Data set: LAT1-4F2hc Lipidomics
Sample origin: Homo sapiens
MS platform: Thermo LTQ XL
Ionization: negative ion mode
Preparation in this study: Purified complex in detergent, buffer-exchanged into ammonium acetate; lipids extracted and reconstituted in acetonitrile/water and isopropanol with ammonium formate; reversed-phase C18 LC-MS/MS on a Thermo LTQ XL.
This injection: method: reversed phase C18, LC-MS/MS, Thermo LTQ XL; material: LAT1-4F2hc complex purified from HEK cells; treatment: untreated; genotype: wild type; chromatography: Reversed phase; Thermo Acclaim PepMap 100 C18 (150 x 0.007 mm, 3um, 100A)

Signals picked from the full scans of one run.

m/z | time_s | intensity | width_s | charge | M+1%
1133.041 | 716 | 7.9e4 | 124 | - | -
1094.494 | 716 | 7.5e4 | 70 | - | -
1822.808 | 716 | 7.1e4 | 131 | 1 | 109
1824.307 | 716 | 6.4e4 | 106 | - | -
1834.298 | 716 | 6.2e4 | 122 | 1 | 108
1679.124 | 716 | 6.1e4 | 78 | - | -
1817.314 | 716 | 6.0e4 | 131 | - | -
899.897 | 716 | 5.5e4 | 86 | - | -
1096.277 | 716 | 5.5e4 | 42 | - | -
1270.750 | 716 | 5.3e4 | 149 | - | -
1231.556 | 724 | 1.8e6 | 132 | 1 | 53
1267.534 | 724 | 1.4e6 | 174 | 1 | 60
1345.549 | 724 | 6.7e5 | 141 | 1 | 70
1335.521 | 724 | 4.1e5 | 149 | 1 | 61
1047.527 | 724 | 4.1e5 | 96 | 1 | 54
1161.582 | 724 | 2.1e5 | 115 | - | -
1221.526 | 724 | 2.0e5 | 175 | 1 | 68
1325.492 | 724 | 2.0e5 | 184 | 1 | 61
1299.544 | 724 | 1.9e5 | 158 | 1 | 71
1163.683 | 724 | 1.1e5 | 79 | - | -
1127.290 | 724 | 7.6e4 | 52 | - | -
1403.507 | 724 | 7.5e4 | 166 | 1 | 77
1232.648 | 724 | 7.2e4 | 78 | - | -
1160.584 | 724 | 6.6e4 | 96 | - | -
861.951 | 724 | 6.5e4 | 96 | - | -
1826.299 | 724 | 6.2e4 | 106 | - | -
1653.021 | 724 | 6.1e4 | 77 | - | -
1266.396 | 724 | 6.0e4 | 70 | - | -
1230.465 | 724 | 5.9e4 | 69 | - | -
1101.078 | 724 | 5.7e4 | 68 | - | -
1194.143 | 724 | 5.7e4 | 107 | - | -
1826.801 | 724 | 5.3e4 | 107 | - | -
1001.522 | 732 | 1.7e5 | 132 | 1 | 65
1207.595 | 732 | 1.7e5 | 114 | 1 | 56
1357.501 | 732 | 1.5e5 | 113 | 1 | 54
874.797 | 732 | 1.5e5 | 77 | 1 | 55
876.105 | 732 | 1.5e5 | 86 | 1 | 49
1289.514 | 732 | 1.3e5 | 192 | 1 | 72
1621.439 | 732 | 1.2e5 | 77 | - | -
1595.851 | 732 | 8.2e4 | 59 | - | -
